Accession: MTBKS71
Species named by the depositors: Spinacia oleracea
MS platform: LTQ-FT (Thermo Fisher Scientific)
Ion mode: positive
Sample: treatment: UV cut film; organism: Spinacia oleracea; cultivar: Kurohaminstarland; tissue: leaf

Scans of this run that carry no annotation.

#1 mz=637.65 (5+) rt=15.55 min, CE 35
279.79 28
616.45 17
617.35 17
619.77 19
621.07 28
622.35 20
623.16 16
624.68 61
627.82 20
734.25 15
738.55 23
766.50 19
767.35 17
770.84 17
778.53 17
869.10 23
875.19 100
876.14 54

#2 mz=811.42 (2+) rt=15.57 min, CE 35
666.03 32
680.02 95
680.92 19
722.60 26
727.64 9
736.21 69
736.95 100
787.78 10
788.53 14
793.00 7
793.98 8
994.42 7
1065.36 15
1066.42 10
1164.46 26
1165.47 21
1221.46 13
1222.50 14

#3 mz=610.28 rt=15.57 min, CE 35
174.08 3
195.11 17
224.24 3
236.22 9
365.21 15
366.20 6
368.13 12
369.25 3
397.23 100
398.27 24
434.24 4
436.12 13
448.16 99
449.27 22
577.21 23
578.29 9
591.25 3
592.15 3

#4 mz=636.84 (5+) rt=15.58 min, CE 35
279.90 31
614.12 38
617.25 32
619.25 30
621.06 28
622.72 29
624.48 76
625.22 34
626.22 28
723.70 28
738.57 28
742.68 27
766.72 36
771.07 69
781.48 25
875.33 100
876.21 74
932.57 31

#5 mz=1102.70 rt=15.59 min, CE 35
339.16 10
391.29 4
485.37 18
486.27 14
504.01 5
505.27 6
607.24 8
608.22 11
647.20 12
648.20 24
665.21 56
666.23 100
892.36 7
893.28 6
971.17 4
989.30 10
1044.36 28
1084.47 39

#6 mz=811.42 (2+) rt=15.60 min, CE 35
666.04 21
679.78 33
680.44 45
722.36 7
723.05 12
727.81 4
736.60 100
737.47 15
787.72 7
788.43 11
793.08 5
793.89 5
1065.43 9
1066.48 6
1164.47 17
1165.46 17
1221.48 10
1222.45 12

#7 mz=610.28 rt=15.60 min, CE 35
174.15 4
192.14 2
195.08 18
224.22 4
236.26 11
365.21 14
366.18 5
368.18 12
397.23 100
398.32 26
434.24 4
436.07 14
448.13 100
449.12 24
577.25 24
578.23 9
591.27 3
592.20 3

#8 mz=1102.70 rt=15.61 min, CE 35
339.22 8
372.37 7
485.23 11
486.26 27
487.34 4
504.10 8
607.39 12
608.20 11
633.27 5
647.36 18
648.34 24
665.26 67
666.34 100
892.44 7
893.38 10
1044.41 22
1084.07 9
1084.69 27

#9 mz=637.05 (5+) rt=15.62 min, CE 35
608.36 35
611.30 28
613.42 27
616.85 29
619.28 34
621.16 44
622.48 26
624.78 71
731.44 31
738.38 28
739.52 24
748.90 25
759.80 27
766.50 36
771.09 26
869.58 32
875.05 69
875.84 100

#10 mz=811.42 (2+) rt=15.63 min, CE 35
308.26 4
666.13 24
680.08 70
681.00 12
722.58 17
727.56 5
736.56 100
737.39 21
787.72 5
788.47 13
793.07 6
1065.37 9
1066.42 6
1164.49 18
1165.46 16
1166.49 4
1221.43 9
1222.47 9

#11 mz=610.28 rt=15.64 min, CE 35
174.15 3
195.12 21
224.30 3
236.16 11
348.19 3
365.21 17
366.23 6
368.11 14
397.20 99
398.19 30
434.20 3
436.16 12
448.16 100
449.16 25
577.20 25
578.27 8
591.24 3
592.25 4

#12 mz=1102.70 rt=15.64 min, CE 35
339.00 8
485.18 15
486.22 26
487.20 9
505.33 4
607.21 5
608.26 8
647.29 19
648.33 28
665.19 87
666.19 100
746.21 5
834.25 5
891.69 5
892.45 11
893.33 7
1044.40 33
1084.51 32

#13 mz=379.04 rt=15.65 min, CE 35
309.94 100
310.91 67

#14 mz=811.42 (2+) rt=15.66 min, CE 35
665.77 11
666.49 11
679.72 31
680.45 42
722.63 16
728.01 6
736.54 100
737.34 19
788.09 15
788.83 5
793.13 7
994.41 4
1065.41 7
1066.39 6
1164.42 20
1165.48 14
1221.40 9
1222.45 8

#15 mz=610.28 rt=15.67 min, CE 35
174.25 4
195.13 18
224.14 3
236.24 9
365.21 14
366.25 5
368.21 11
397.21 98
398.23 26
434.09 4
435.60 3
436.25 12
448.19 100
449.30 23
577.22 24
578.26 9
591.25 3
592.21 3

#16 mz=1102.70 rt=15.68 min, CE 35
339.19 9
485.41 15
486.32 10
607.23 13
608.28 12
647.22 19
648.22 29
665.33 91
666.38 100
746.31 9
834.38 7
860.41 7
892.09 15
893.37 7
971.49 6
989.38 7
1044.34 40
1084.63 50

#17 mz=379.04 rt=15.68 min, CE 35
309.98 100
310.91 53

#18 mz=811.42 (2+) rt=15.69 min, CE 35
666.10 34
680.05 100
680.96 20
722.60 25
727.64 8
736.24 74
736.97 97
787.77 12
788.51 17
793.08 8
994.39 7
1065.40 13
1066.41 8
1164.48 26
1165.52 22
1166.51 7
1221.46 14
1222.44 10

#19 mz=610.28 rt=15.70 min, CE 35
174.26 3
192.12 3
195.14 19
224.23 3
236.13 10
365.20 13
366.21 5
368.22 11
397.21 97
398.26 23
434.20 3
436.10 12
437.28 2
448.21 100
449.27 23
577.21 22
578.22 9
592.22 2

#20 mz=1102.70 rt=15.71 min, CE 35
339.23 8
485.35 15
486.21 18
599.32 7
607.30 10
608.34 10
647.21 21
648.28 34
665.21 78
666.32 100
835.35 7
875.29 7
892.30 8
893.35 6
1043.71 7
1044.47 23
1083.99 6
1084.63 27

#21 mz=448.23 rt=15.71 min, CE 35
157.10 13
185.14 15
227.09 3
245.18 30
289.05 3
298.18 2
316.13 100
317.14 29
358.26 25
377.22 43
389.72 1
394.30 2
403.69 2
430.12 6

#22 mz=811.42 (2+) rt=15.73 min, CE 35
666.11 35
680.04 96
680.99 18
722.41 14
723.08 15
727.52 8
736.34 74
736.99 100
787.73 12
788.50 19
793.23 12
1065.34 12
1066.40 8
1164.44 26
1165.43 24
1166.55 6
1221.47 16
1222.45 14

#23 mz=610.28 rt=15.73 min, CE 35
174.09 3
195.18 19
224.17 3
236.16 8
348.15 3
365.23 12
366.27 5
368.12 11
369.15 3
397.22 100
398.31 22
434.20 3
436.12 13
448.17 96
449.20 22
577.22 23
578.33 8
592.13 3

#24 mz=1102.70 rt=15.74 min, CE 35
339.06 8
391.35 5
485.33 12
486.28 23
487.28 11
504.38 6
607.19 10
608.36 9
647.26 14
648.12 27
665.20 71
666.30 100
746.24 7
892.29 14
893.38 9
1043.29 6
1044.43 36
1084.50 38

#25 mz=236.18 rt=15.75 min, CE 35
86.12 100
87.16 12

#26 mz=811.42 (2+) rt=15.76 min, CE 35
666.07 24
666.93 4
680.09 66
680.98 12
722.29 7
723.04 14
727.68 4
736.59 100
737.43 16
788.14 16
793.51 10
994.40 4
1065.40 9
1066.43 7
1164.46 17
1165.48 15
1221.47 10
1222.51 9

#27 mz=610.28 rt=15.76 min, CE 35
174.18 3
195.17 18
224.18 4
236.11 9
365.23 15
366.19 6
368.20 10
397.23 98
398.21 25
434.26 3
436.10 14
437.18 3
448.19 100
449.19 28
577.26 22
578.23 9
591.31 3
592.23 4

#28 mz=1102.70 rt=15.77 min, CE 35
339.19 8
485.34 10
486.34 11
487.36 5
504.20 5
514.20 6
607.30 5
608.21 8
647.21 19
648.31 30
665.26 81
666.29 100
892.52 8
971.14 5
989.48 6
1043.49 5
1044.40 28
1084.46 37

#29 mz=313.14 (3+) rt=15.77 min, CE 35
285.01 1
286.27 6
291.67 5
292.30 2
293.53 2
297.99 8
303.97 6
347.39 3
386.73 2
387.92 13
396.81 2
401.96 9
405.57 2
410.81 23
419.81 100
433.94 3
460.66 2

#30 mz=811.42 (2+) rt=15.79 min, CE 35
666.03 24
667.06 4
680.01 62
680.92 14
722.66 17
727.66 5
736.53 100
737.45 14
787.75 5
788.48 10
793.08 8
994.36 4
1065.39 11
1066.45 6
1164.44 16
1165.51 13
1221.45 9
1222.52 7

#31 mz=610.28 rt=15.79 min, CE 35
174.13 3
195.13 18
236.16 10
348.22 3
365.20 15
366.19 5
368.14 10
369.19 3
397.22 100
398.27 24
434.12 3
436.17 11
437.13 2
448.17 96
449.16 22
577.22 23
578.36 9
592.30 3

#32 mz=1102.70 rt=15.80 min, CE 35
339.06 9
340.07 5
485.21 17
486.17 25
504.22 5
536.02 5
607.39 11
608.38 9
647.25 27
648.40 26
665.20 67
666.27 100
834.30 5
835.17 6
892.38 7
893.37 11
1044.31 31
1084.51 43

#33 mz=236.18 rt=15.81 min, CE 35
86.17 100
87.26 10

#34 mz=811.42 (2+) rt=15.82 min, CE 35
666.07 32
666.89 8
680.07 92
680.97 15
722.66 27
727.60 7
736.25 62
736.95 100
788.13 24
793.18 9
793.92 8
994.33 8
1065.38 14
1066.41 10
1164.42 29
1165.45 27
1221.51 14
1222.50 14

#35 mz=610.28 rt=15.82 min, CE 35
174.11 3
195.13 16
224.27 3
236.23 8
365.23 14
366.18 5
368.13 12
369.16 3
397.21 100
398.29 23
436.06 11
437.22 3
448.19 94
449.28 20
577.22 20
578.25 9
591.23 2
592.19 3

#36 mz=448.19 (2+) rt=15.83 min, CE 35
136.13 17
221.11 2
253.16 9
316.11 2
322.20 5
381.04 8
389.63 47
394.66 8
403.59 100
404.73 3
432.15 7
439.18 20
529.29 4
568.24 5
586.32 8
625.28 7
643.29 94
806.17 86

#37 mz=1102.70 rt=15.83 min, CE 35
339.05 4
485.24 15
486.23 16
487.21 5
504.39 4
505.24 4
607.28 8
608.28 8
647.21 18
648.16 18
665.27 81
666.24 100
874.27 5
892.19 15
893.11 9
971.44 4
1044.34 24
1084.47 32

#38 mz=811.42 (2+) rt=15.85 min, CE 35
666.06 35
680.00 100
680.91 21
722.56 30
727.61 8
736.22 80
736.84 94
737.44 24
787.78 16
788.50 15
793.01 13
994.42 8
1065.35 15
1066.39 12
1164.46 34
1165.47 22
1221.51 14
1222.49 13

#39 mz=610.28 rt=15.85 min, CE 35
174.16 3
192.15 3
195.12 17
224.19 3
236.24 9
336.21 3
365.22 14
366.22 4
368.08 11
397.26 95
398.27 21
434.17 3
436.08 13
448.17 100
449.19 22
577.19 23
578.24 8
592.25 3

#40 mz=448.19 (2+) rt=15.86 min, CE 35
136.16 18
253.14 10
310.07 2
316.10 3
322.10 3
380.76 6
389.64 55
394.60 7
403.58 100
430.13 3
432.13 5
439.21 22
529.13 3
568.29 4
586.23 7
625.24 4
643.19 89
806.18 80

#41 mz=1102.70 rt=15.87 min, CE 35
339.27 7
391.32 4
485.32 17
486.33 17
504.18 6
505.23 5
607.16 9
608.30 9
647.12 18
648.36 29
665.23 61
666.29 100
892.44 8
893.27 14
971.63 4
989.45 5
1044.25 28
1084.53 37

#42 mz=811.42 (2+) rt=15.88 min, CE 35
665.85 12
666.47 14
680.07 71
680.94 13
722.60 18
723.60 4
727.92 8
736.57 100
737.44 18
788.12 14
793.49 8
994.40 5
1065.38 9
1066.39 7
1164.45 20
1165.46 15
1221.49 9
1222.44 10

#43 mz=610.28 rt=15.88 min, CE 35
174.22 3
195.12 16
224.20 3
236.14 9
365.24 12
366.20 5
368.17 12
369.18 3
397.24 100
398.22 24
434.21 3
436.16 12
437.28 3
448.15 96
449.21 25
577.23 22
578.23 9
592.22 3

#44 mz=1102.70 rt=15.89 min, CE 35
339.13 9
485.36 20
486.24 18
487.09 5
504.16 6
607.20 6
608.30 6
647.31 20
648.32 28
665.22 69
666.30 100
746.37 6
892.33 10
893.21 6
971.53 4
1043.40 7
1044.40 28
1084.39 47

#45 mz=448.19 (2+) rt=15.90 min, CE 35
136.19 11
253.16 10
322.17 4
380.83 9
389.67 54
394.63 9
403.52 100
429.93 6
432.26 6
439.24 30
494.97 5
504.76 5
529.27 4
586.22 7
621.18 5
625.10 4
643.20 83
806.21 85

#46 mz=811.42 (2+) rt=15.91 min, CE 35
666.08 26
666.91 6
679.76 31
680.43 57
722.69 21
727.88 6
736.61 100
737.47 17
788.10 13
793.20 6
793.81 6
994.33 6
1065.38 7
1066.33 9
1164.47 17
1165.45 22
1221.43 7
1222.46 10

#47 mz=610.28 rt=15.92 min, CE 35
174.19 3
195.07 18
224.23 3
236.15 8
365.17 12
366.22 5
368.19 10
369.23 3
397.20 100
398.18 24
434.18 3
436.09 13
437.15 3
448.19 99
449.17 23
577.15 22
578.18 9
592.20 3

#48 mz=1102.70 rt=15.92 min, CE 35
338.98 10
485.30 17
486.23 18
487.26 6
537.27 4
607.21 8
608.14 11
647.22 11
648.22 18
665.25 61
666.28 100
860.25 5
892.43 7
893.36 7
989.47 6
1044.44 26
1084.02 5
1084.66 28

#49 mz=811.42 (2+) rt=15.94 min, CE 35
666.14 21
666.90 5
680.13 66
680.92 18
722.80 23
723.53 5
727.84 6
736.68 100
737.36 35
788.71 18
793.46 9
995.42 7
1065.35 8
1066.42 11
1164.41 11
1165.42 24
1221.63 10
1222.54 12

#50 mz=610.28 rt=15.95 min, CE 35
174.10 3
195.10 19
224.16 4
236.28 9
365.19 13
366.16 5
368.14 10
397.20 98
398.28 24
434.21 3
435.66 3
436.27 8
437.21 3
448.19 100
449.22 21
577.21 22
578.25 10
592.25 3

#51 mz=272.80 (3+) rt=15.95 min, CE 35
118.11 2
224.54 1
257.54 100
258.83 3
336.30 49
373.22 2
600.22 1

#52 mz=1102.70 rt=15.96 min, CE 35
391.23 6
485.22 12
486.17 18
487.25 6
504.17 9
607.34 10
608.31 8
647.17 21
648.29 33
665.19 78
666.26 100
745.74 7
892.40 8
893.21 6
1043.59 6
1044.27 29
1083.50 6
1084.46 36

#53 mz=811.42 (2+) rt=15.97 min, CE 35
665.73 7
666.48 20
679.77 24
680.41 47
722.65 16
728.01 5
736.57 100
737.43 26
788.16 16
788.82 5
793.12 6
1065.38 8
1066.41 6
1164.44 18
1165.46 18
1166.47 5
1221.44 9
1222.48 11

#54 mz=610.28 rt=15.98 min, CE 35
174.22 3
192.19 3
195.07 18
224.21 3
236.22 10
348.11 3
365.19 16
366.32 4
368.12 11
397.19 92
398.21 22
436.16 12
437.25 3
448.21 100
449.18 25
577.21 23
578.22 11
592.24 3

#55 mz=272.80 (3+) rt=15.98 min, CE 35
118.11 2
257.47 100
258.25 10
259.93 1
270.25 1
336.18 47
336.79 1
373.08 3

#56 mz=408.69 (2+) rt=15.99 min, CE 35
118.10 2
222.75 2
246.68 6
264.09 1
336.15 100
385.62 45
386.28 5
390.32 2
399.28 2
400.30 1
492.17 2
536.26 2
671.23 94
672.41 2

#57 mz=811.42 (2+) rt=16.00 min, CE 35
308.25 5
666.11 24
679.76 32
680.46 45
722.71 19
727.76 6
736.59 100
737.44 17
787.99 15
793.05 11
994.41 5
1065.32 9
1066.35 6
1164.39 17
1165.38 15
1166.46 5
1221.43 8
1222.51 10

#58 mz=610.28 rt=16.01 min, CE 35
174.13 3
195.14 16
224.20 4
236.24 9
336.32 3
365.18 12
366.25 7
368.12 13
369.27 4
397.24 100
398.26 31
434.14 3
436.12 15
437.25 3
448.14 98
449.20 33
577.24 22
578.28 10

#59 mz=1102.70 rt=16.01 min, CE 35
339.19 7
392.24 5
485.29 14
486.23 22
487.17 5
505.28 5
607.07 8
608.26 9
633.55 5
647.30 20
648.27 23
665.18 76
666.18 100
746.21 5
892.31 10
893.20 8
1044.28 37
1084.47 30

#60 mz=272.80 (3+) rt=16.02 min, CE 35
118.20 2
257.47 100
258.19 10
259.38 1
260.42 1
263.38 2
336.13 46
336.82 2
373.20 2
492.26 1

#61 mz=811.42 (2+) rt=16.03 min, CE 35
666.08 23
679.73 37
680.48 55
722.58 16
728.17 5
736.54 100
737.38 19
787.72 8
788.44 11
793.18 8
994.36 5
1065.34 9
1066.36 7
1164.42 20
1165.45 14
1166.51 5
1221.47 11
1222.46 9

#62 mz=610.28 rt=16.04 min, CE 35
174.18 4
195.11 18
236.22 9
336.20 3
348.28 3
365.25 13
366.24 5
368.11 14
397.21 100
398.26 28
434.24 3
436.11 14
437.21 4
448.14 100
449.17 31
577.23 21
578.31 12
592.18 3

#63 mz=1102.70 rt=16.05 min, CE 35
339.25 11
485.43 21
486.30 27
487.30 10
504.23 10
505.36 8
607.20 19
608.09 21
633.50 9
647.36 19
648.28 35
665.26 90
666.32 100
892.24 12
893.21 10
1043.63 10
1044.47 52
1084.49 52

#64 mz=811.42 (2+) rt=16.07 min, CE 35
666.13 24
666.84 6
679.74 31
680.44 45
722.70 15
727.65 5
736.59 100
737.45 24
788.15 17
788.97 5
793.08 7
1065.47 5
1066.45 8
1164.48 17
1165.44 14
1166.39 5
1221.49 10
1222.48 12

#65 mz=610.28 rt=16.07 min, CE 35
174.09 4
195.09 18
224.19 3
236.22 11
336.30 3
365.20 12
366.21 6
368.20 13
397.16 100
398.28 28
434.22 4
436.04 14
437.05 3
448.16 100
449.19 24
577.23 23
578.21 9
591.37 3

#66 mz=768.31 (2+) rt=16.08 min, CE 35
649.34 5
660.12 4
669.06 4
677.96 12
686.70 10
722.05 4
725.98 6
730.58 6
731.27 4
736.83 8
741.31 6
741.96 11
745.24 24
745.88 17
750.43 100
751.24 5
753.84 5
754.50 43

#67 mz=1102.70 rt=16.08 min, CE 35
339.23 9
485.22 16
486.29 19
505.01 11
514.43 8
607.16 11
608.07 20
632.39 8
647.31 28
648.36 20
665.19 73
666.14 100
892.36 17
893.29 8
1043.58 8
1044.42 26
1084.01 9
1084.69 39

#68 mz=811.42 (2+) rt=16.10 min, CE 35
666.12 33
666.82 7
680.08 98
680.98 13
722.70 29
728.56 7
736.28 55
736.96 100
788.14 22
788.91 7
793.24 14
1065.36 11
1066.41 10
1164.45 22
1165.46 23
1166.48 10
1221.58 11
1222.47 12

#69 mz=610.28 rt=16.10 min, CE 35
174.17 3
195.07 19
224.24 3
236.16 10
348.30 3
365.15 16
366.22 7
368.08 12
369.19 2
380.08 2
397.22 97
398.20 29
434.16 3
436.22 11
448.16 100
449.19 27
577.26 24
578.23 10

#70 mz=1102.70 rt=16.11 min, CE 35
339.19 9
372.22 6
485.27 22
486.24 23
487.34 7
514.31 6
537.23 6
607.29 10
608.43 6
647.25 18
648.27 35
665.22 76
666.32 100
875.24 5
892.52 13
989.03 6
1044.29 33
1084.53 52

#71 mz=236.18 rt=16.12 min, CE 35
86.17 100
87.21 9

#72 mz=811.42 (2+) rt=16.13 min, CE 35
666.11 25
666.97 5
679.72 39
680.44 48
722.65 20
727.66 6
736.54 100
737.39 22
788.05 15
793.60 10
994.34 4
1065.31 9
1066.34 5
1164.48 19
1165.45 15
1166.51 5
1221.41 10
1222.41 9

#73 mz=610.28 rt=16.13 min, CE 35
195.10 17
196.21 4
224.18 5
236.20 9
365.19 13
366.29 6
368.13 12
369.21 4
397.21 92
398.23 33
434.18 4
436.17 12
437.28 5
448.20 100
449.29 30
577.18 22
578.28 10
592.26 4

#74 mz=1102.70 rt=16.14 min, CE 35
339.18 8
340.26 7
485.27 11
486.22 13
487.18 9
504.35 6
607.30 11
608.30 10
647.24 17
648.42 26
665.21 61
666.20 100
891.50 6
892.45 11
893.27 6
989.32 9
1044.42 30
1084.56 39
